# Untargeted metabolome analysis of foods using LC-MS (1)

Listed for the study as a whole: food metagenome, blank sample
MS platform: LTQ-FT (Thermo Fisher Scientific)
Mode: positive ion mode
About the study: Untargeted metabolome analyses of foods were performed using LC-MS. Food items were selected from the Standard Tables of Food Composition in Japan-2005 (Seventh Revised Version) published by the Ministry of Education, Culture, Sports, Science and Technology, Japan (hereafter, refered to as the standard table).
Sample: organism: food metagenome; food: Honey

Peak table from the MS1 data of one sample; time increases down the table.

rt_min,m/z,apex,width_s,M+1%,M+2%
75.38,327.118,4.3e3,17,-,-
75.44,989.565,1.5e4,23,191,-
75.44,205.090,4.7e3,150,-,-
75.50,536.415,9.0e3,36,-,-
75.50,422.256,7.6e3,79,-,-
75.50,461.198,5.0e3,26,-,-
75.50,281.248,4.3e3,29,-,-
75.54,351.214,1.4e4,38,-,-
75.54,519.209,5.9e3,36,-,-
75.59,522.204,7.3e3,45,-,-
75.73,563.833,6.8e3,22,-,-
75.77,885.183,8.8e3,22,-,-
75.77,342.139,4.8e3,72,-,-
75.77,325.213,4.4e3,94,-,-
75.81,429.206,9.2e3,234,-,-
75.81,677.021,7.1e3,17,-,-
75.84,399.254,8.7e3,75,-,-
75.84,269.211,5.7e3,91,-,-
75.87,392.283,7.8e3,89,-,-
75.92,959.676,9.6e3,16,-,-
75.92,414.235,6.6e3,56,-,-
75.92,360.149,6.3e3,67,-,-
75.95,414.045,5.8e3,67,-,-
75.95,365.104,4.8e3,31,-,-
76.02,361.278,5.6e3,106,-,-
76.02,387.216,4.5e3,67,-,-
76.06,489.356,1.8e4,22,-,-
76.06,383.259,9.7e3,137,-,-
76.06,427.211,6.1e3,100,-,-
76.06,453.337,5.5e3,20,-,-
76.11,271.209,4.9e3,51,-,-
76.11,480.491,4.7e3,15,-,-
76.15,345.282,6.8e3,122,-,-
76.15,415.227,6.7e3,51,-,-
76.15,427.293,4.5e3,15,-,-
76.21,293.212,6.6e3,16,-,-
76.21,362.254,5.1e3,36,-,-
76.21,382.245,5.0e3,27,-,-
76.21,329.230,4.5e3,52,-,-
76.29,271.189,5.4e3,109,-,-
76.29,610.566,5.2e3,65,-,-
76.29,344.242,4.2e3,75,-,-
76.37,1081.283,3.3e4,22,182,-
76.37,517.716,1.2e4,39,-,-
76.37,1094.594,8.7e3,18,-,-
76.37,309.204,6.1e3,39,-,-
76.45,1082.281,2.6e4,36,-,-
76.51,1118.649,3.0e4,17,-,-
76.51,385.199,1.2e4,189,-,-
76.51,748.639,8.6e3,39,-,-
76.57,1172.326,2.6e4,24,216,-
76.57,1118.981,2.1e4,24,-,-
76.57,1027.257,1.7e4,26,234,-
76.57,1119.315,1.5e4,26,-,-
76.57,1118.298,1.4e4,16,-,-
76.57,365.272,7.1e3,96,-,-
76.57,390.304,6.7e3,21,-,-
76.62,700.426,9.2e3,21,-,-
76.62,295.226,8.2e3,79,-,-
76.62,522.199,8.1e3,37,-,-
76.62,520.708,4.8e3,39,-,-
76.72,269.210,5.4e3,11,-,-
76.76,843.092,1.5e4,111,-,-
76.76,394.298,1.1e4,149,-,-
76.85,614.738,1.6e4,27,-,-
76.85,939.203,1.2e4,35,-,-
76.88,677.017,1.2e4,18,-,-
76.88,313.236,4.6e3,28,-,-
76.88,353.227,4.5e3,39,-,-
76.93,959.680,1.7e4,23,-,-
76.93,283.263,9.2e3,214,-,-
76.97,832.505,1.4e4,17,-,-
76.97,271.081,1.0e4,51,-,-
77.02,967.419,1.3e4,29,-,-
77.06,962.237,1.8e4,55,-,-
77.06,561.193,1.6e4,59,-,-
77.06,747.086,1.6e4,30,-,-
77.06,1122.345,1.3e4,21,-,-
77.09,788.472,2.5e4,15,-,-
77.09,357.245,1.2e4,205,-,-
77.20,1120.621,1.7e4,22,-,-
77.20,255.195,9.5e3,13,-,-
77.23,789.487,1.7e4,18,-,-
77.23,460.360,1.4e4,28,-,-
77.23,841.120,1.1e4,15,-,-
77.31,561.193,2.0e4,113,-,-
77.31,748.636,1.5e4,11,-,-
77.34,744.450,2.9e4,22,49,-
77.34,373.240,1.9e4,864,-,-
77.34,560.752,1.2e4,44,-,-
77.34,603.331,1.1e4,45,-,-
77.37,843.091,2.9e4,51,-,-
77.46,355.229,1.2e4,76,-,-
77.50,613.802,2.9e4,41,-,-
77.50,602.928,1.1e4,37,-,-
77.53,614.738,2.3e4,17,-,-
77.53,962.237,2.2e4,42,-,-
77.53,750.202,2.1e4,74,-,-
77.53,747.086,1.6e4,63,-,-
77.59,700.426,3.6e4,23,45,-
77.59,967.416,1.5e4,13,-,-
77.59,344.268,7.9e3,156,-,-
77.59,269.209,7.9e3,28,-,-
77.63,360.278,6.7e3,12,-,-
77.67,365.272,8.4e3,22,-,-
77.70,357.245,1.3e4,59,-,-
77.70,402.358,1.3e4,14,-,-
77.70,753.910,8.8e3,28,-,-
77.70,399.253,7.1e3,30,-,-
77.73,517.715,2.0e4,120,-,-
77.73,249.206,1.6e4,41,-,-
77.77,562.950,2.4e4,96,-,-
77.80,656.401,2.8e4,30,41,-
77.80,560.320,1.5e4,99,-,-
77.80,313.237,6.3e3,55,-,-
77.86,364.269,3.2e4,489,-,-
77.86,959.667,1.8e4,84,-,-
77.86,1120.612,1.6e4,35,-,-
77.86,445.226,9.0e3,28,-,-
77.86,283.263,8.8e3,59,-,-
77.90,378.284,8.1e3,48,-,-
77.94,733.790,7.6e3,25,-,-
78.04,750.198,2.0e4,44,-,-
78.04,612.370,1.9e4,20,-,-
78.04,614.738,1.8e4,117,-,-
78.04,295.227,8.5e3,49,-,-
78.13,673.219,1.6e4,42,-,-
78.16,460.367,1.1e4,9,-,-
78.19,560.758,1.1e4,14,-,-
78.19,361.280,5.9e3,21,-,-
78.24,568.346,1.8e4,24,-,-
78.24,753.918,6.6e3,19,-,-
78.28,453.336,5.5e4,19,37,-
78.28,530.383,2.5e4,19,-,-
78.28,471.345,2.2e4,23,-,-
78.32,978.219,4.2e4,14,-,-
78.32,435.325,1.5e4,18,-,-
78.32,1120.602,1.4e4,34,-,-
78.36,326.116,1.5e4,463,-,-
78.36,560.317,1.4e4,122,-,-
78.39,733.787,7.6e3,17,-,-
78.39,325.213,5.3e3,18,-,-
78.43,612.368,6.0e3,28,-,-
78.45,610.563,1.2e4,30,-,-
78.48,399.251,9.7e3,19,-,-
78.51,311.221,2.0e4,749,-,-
78.51,733.284,9.0e3,23,-,-
78.54,951.528,1.7e4,20,-,-
78.66,431.241,8.7e3,36,-,-
78.70,562.950,1.9e4,78,-,-
78.70,269.211,8.8e3,60,-,-
78.75,390.306,6.6e3,26,-,-
78.79,962.234,1.8e4,74,-,-
78.79,615.791,8.1e3,41,-,-
78.82,675.748,1.1e4,46,-,-
78.86,964.823,2.0e4,88,-,-
78.86,429.206,8.6e3,29,-,-
78.90,951.192,1.6e4,30,-,-
78.93,978.363,2.4e4,36,-,-
78.93,1005.383,1.6e4,25,-,-
78.93,747.083,1.2e4,55,-,-
78.99,516.970,1.1e4,48,-,-
79.16,519.209,1.3e4,73,-,-
79.20,378.285,8.2e3,68,-,-
79.20,392.285,7.3e3,48,-,-
79.20,351.213,7.3e3,109,-,-
79.25,383.259,1.3e4,50,-,-
79.28,562.069,1.3e4,52,-,-
79.28,281.247,5.4e3,18,-,-
79.28,293.211,5.3e3,88,-,-
79.31,313.237,8.3e3,65,-,-
79.34,612.644,1.5e4,194,-,-
79.34,610.563,9.7e3,162,-,-
79.34,329.233,4.9e3,12,-,-
79.38,846.078,6.3e3,21,-,-
79.41,959.674,1.1e4,48,-,-
79.44,378.249,5.1e3,23,-,-
79.48,343.266,5.2e4,163,25,-
79.51,951.200,1.4e4,21,-,-
79.51,325.213,7.1e3,42,-,-
79.54,460.360,9.6e3,8,-,-
79.54,271.081,7.6e3,79,-,-
79.58,1120.608,1.1e4,17,-,-
79.58,298.245,3.9e3,27,-,-
79.66,978.537,1.6e4,13,-,-
79.66,355.229,9.2e3,128,-,-
79.66,959.662,8.8e3,17,-,-
79.69,747.083,1.1e4,59,-,-
79.73,266.233,6.2e3,83,-,-
79.79,562.070,1.2e4,15,-,-
79.79,517.714,1.1e4,33,-,-
79.83,951.354,1.1e4,29,-,-
79.85,327.213,4.0e3,17,-,-
79.88,748.639,1.0e4,33,-,-
79.99,378.246,5.6e3,40,-,-
80.03,562.949,1.3e4,92,-,-
80.03,271.209,1.1e4,63,-,-
80.03,522.206,8.7e3,53,-,-
80.07,560.321,9.8e3,25,-,-
80.13,1120.617,1.0e4,15,-,-
80.13,677.016,9.5e3,30,-,-
80.13,365.105,8.9e3,13,-,-
80.13,360.149,7.4e3,58,-,-
80.17,967.420,9.4e3,16,-,-
80.17,361.278,4.9e3,32,-,-
80.21,458.277,7.6e3,98,-,-
80.21,422.256,6.2e3,130,-,-
80.30,518.326,9.6e3,28,-,-
80.34,328.247,4.3e3,16,-,-
80.34,254.088,4.3e3,37,-,-
80.45,964.821,1.4e4,39,-,-
80.45,563.830,7.8e3,48,-,-
80.45,329.232,6.6e3,63,-,-
80.49,360.278,9.2e3,257,-,-
80.49,561.193,9.1e3,29,-,-
80.53,360.236,5.9e3,37,-,-
80.60,346.258,2.3e4,603,-,-
80.60,517.717,1.1e4,52,-,-
80.60,382.247,6.2e3,99,-,-
80.60,378.249,6.0e3,43,-,-
80.64,847.058,6.2e3,39,-,-
80.64,409.280,4.6e3,65,-,-
80.72,392.283,8.8e3,61,-,-
80.72,846.056,6.9e3,20,-,-
80.75,750.199,1.2e4,30,-,-
80.75,519.209,1.1e4,70,-,-
80.75,414.234,5.1e3,20,-,-
80.79,395.222,4.6e3,37,-,-
80.83,390.267,5.2e3,52,-,-
80.88,516.971,9.2e3,290,-,-
80.88,613.691,6.0e3,54,-,-
80.88,312.225,5.3e3,24,-,-
80.88,344.266,4.1e3,34,-,-
81.00,1467.060,6.7e4,49,-,-
81.04,677.016,1.1e4,87,-,-
81.04,748.640,9.0e3,89,-,-
81.04,269.211,9.0e3,303,-,-
81.04,673.213,6.8e3,30,-,-
81.04,328.274,5.6e3,35,-,-
81.04,361.279,5.5e3,72,-,-
81.11,560.321,9.0e3,111,-,-
81.14,959.680,9.3e3,70,-,-
81.14,674.481,7.2e3,20,-,-
81.17,357.245,9.5e3,364,-,-
81.17,392.282,8.5e3,59,-,-
81.24,427.293,4.6e3,48,-,-
81.29,561.192,8.7e3,14,-,-
81.29,325.211,5.1e3,18,-,-
81.33,383.259,6.4e3,91,-,-
81.44,461.195,4.3e3,22,-,-
81.47,1127.637,9.3e3,42,-,-
81.47,522.204,7.4e3,30,-,-
81.47,378.248,5.9e3,50,-,-
81.47,365.274,4.5e3,23,-,-
81.51,358.367,1.1e4,29,-,-
81.51,847.054,6.5e3,32,-,-
81.51,846.057,6.0e3,26,-,-
81.54,329.234,5.1e3,30,-,-
81.57,964.823,1.3e4,110,-,-
81.57,205.089,4.2e3,23,-,-
81.60,967.412,1.2e4,84,-,-
81.60,613.681,5.7e3,18,-,-
81.63,458.275,8.4e3,13,-,-
81.76,517.715,1.0e4,73,-,-
81.76,959.673,7.3e3,24,-,-
81.76,293.211,6.9e3,104,-,-
81.76,360.238,5.2e3,107,-,-
81.80,329.230,6.6e3,18,-,-
81.86,351.213,5.6e3,44,-,-
81.93,447.218,6.3e3,102,-,-
81.97,562.070,1.1e4,87,-,-
81.97,460.358,7.6e3,27,-,-
82.03,610.563,7.9e3,22,-,-
82.03,1125.882,5.3e3,30,-,-
82.03,227.200,5.2e3,24,-,-
82.03,328.246,5.0e3,31,-,-
82.08,374.362,3.2e4,29,24,-
82.08,454.243,5.3e3,66,-,-
82.13,347.261,5.5e3,161,-,-
82.13,346.296,4.8e3,17,-,-
82.16,409.280,6.1e3,113,-,-
82.16,244.227,4.9e3,13,-,-
82.21,967.421,9.7e3,22,-,-
82.21,328.248,7.7e3,48,-,-
82.26,750.201,1.1e4,63,-,-
82.26,390.268,4.2e3,22,-,-
82.30,614.737,1.2e4,87,-,-
82.30,278.247,5.1e3,19,-,-
82.30,323.237,4.2e3,19,-,-
82.39,959.672,1.1e4,102,-,-
82.39,458.278,9.3e3,120,-,-
82.45,962.240,1.2e4,33,-,-
82.45,561.192,7.9e3,83,-,-
82.45,266.232,6.4e3,84,-,-
82.45,408.316,4.1e3,13,-,-
82.49,519.210,7.9e3,44,-,-
82.49,472.257,5.5e3,58,-,-
82.52,610.556,8.8e3,24,-,-
82.52,344.267,5.2e3,189,-,-
82.57,287.221,6.6e3,48,-,-
82.57,673.215,5.4e3,35,-,-
82.65,518.836,5.8e3,16,-,-
82.69,843.092,1.3e4,86,-,-
82.69,1127.638,8.4e3,23,-,-
82.83,342.141,3.9e3,69,-,-
82.88,329.286,4.0e3,29,-,-
82.92,429.206,8.0e3,112,-,-
82.96,391.284,2.4e4,796,-,-
82.96,563.833,7.0e3,64,-,-
82.96,613.685,5.1e3,29,-,-
82.96,378.248,4.7e3,125,-,-
83.00,382.245,7.3e3,82,-,-
83.00,610.563,6.1e3,21,-,-
83.04,287.222,4.0e3,108,-,-
83.08,489.357,2.8e4,22,28,-
83.08,385.198,5.6e3,48,-,-
83.08,461.202,4.3e3,30,-,-
83.08,518.832,4.2e3,17,-,-
83.12,341.250,6.4e4,323,23,-
83.12,453.336,4.2e4,22,30,-
83.12,530.384,1.5e4,22,-,-
83.12,471.346,1.4e4,19,-,-
83.12,977.707,9.9e3,13,-,-
83.12,445.223,9.6e3,293,-,-
83.12,329.232,6.1e3,92,-,-
83.17,376.287,4.8e4,87,25,-
83.17,390.303,1.8e4,57,-,-
83.17,748.635,9.6e3,44,-,-
83.17,967.426,9.0e3,16,-,-
83.22,517.715,9.0e3,83,-,-
83.22,390.267,5.4e3,65,-,-
83.22,330.262,4.7e3,17,-,-
83.27,381.243,2.5e4,227,-,-
83.27,397.219,1.1e4,129,-,-
83.27,317.268,6.9e3,17,-,-
83.27,257.210,4.0e3,109,-,-
83.46,724.533,1.8e4,36,49,-
83.46,400.257,5.2e3,81,-,-
83.46,351.213,5.0e3,76,-,-
83.46,347.261,4.6e3,106,-,-
83.51,962.241,9.7e3,85,-,-
83.56,1122.341,6.0e3,33,-,-
83.56,481.132,5.5e3,67,-,-
83.56,350.290,4.7e3,49,-,-
83.56,325.213,4.3e3,140,-,-
83.66,299.258,4.6e3,33,-,-
83.71,361.278,6.0e3,134,-,-
83.71,308.221,5.0e3,36,-,-
83.81,540.424,1.1e4,18,-,-
83.81,342.140,4.2e3,123,-,-
83.86,328.248,4.0e3,38,-,-
83.91,962.231,9.8e3,19,-,-
83.91,430.388,6.5e3,22,-,-
83.96,351.212,4.7e3,64,-,-
84.06,447.216,5.5e3,133,-,-
84.06,454.250,5.3e3,57,-,-
84.06,325.211,4.5e3,17,-,-
84.10,612.644,9.9e3,93,-,-
84.10,1127.649,5.8e3,28,-,-
84.10,337.233,4.8e3,52,-,-
84.34,563.830,4.9e3,43,-,-
84.38,562.950,8.3e3,40,-,-
84.38,400.253,4.0e3,46,-,-
84.43,360.238,4.4e3,95,-,-
84.48,748.637,8.7e3,31,-,-
84.48,441.269,4.6e3,44,-,-
84.54,870.592,2.0e4,40,52,-
84.58,285.224,9.3e3,57,-,-
84.62,889.259,1.1e4,20,-,-
84.62,350.289,4.7e3,12,-,-
84.68,964.822,1.0e4,195,-,-
84.68,375.257,5.2e3,104,-,-
84.68,1019.071,4.4e3,20,-,-
84.68,387.218,4.3e3,43,-,-
84.73,1185.681,1.3e4,28,-,-
84.78,889.509,8.2e3,22,-,-
84.78,517.716,8.1e3,47,-,-
84.78,444.299,6.2e3,45,-,-
84.78,483.720,5.1e3,22,-,-
84.82,394.298,3.6e4,245,-,-
84.82,1186.024,8.4e3,20,-,-
84.87,399.253,2.0e4,273,29,-
84.87,415.228,1.3e4,180,-,-
84.91,562.070,8.1e3,28,-,-
84.91,519.210,7.5e3,93,-,-
84.95,323.240,1.1e4,82,-,-
85.05,395.300,1.0e4,91,-,-
85.05,673.214,5.2e3,39,-,-
85.05,279.159,5.0e3,28,-,-
85.09,959.672,7.4e3,148,-,-
85.09,461.196,6.1e3,31,-,-
85.09,613.689,4.9e3,21,-,-
85.14,748.640,7.3e3,50,-,-
85.14,271.208,5.7e3,33,-,-
85.18,408.315,5.5e3,154,-,-
85.18,463.232,4.5e3,121,-,-
85.33,1239.706,1.4e4,33,-,-
85.33,929.777,1.0e4,13,-,-
85.33,610.565,6.2e3,84,-,-
85.38,612.643,1.0e4,169,-,-
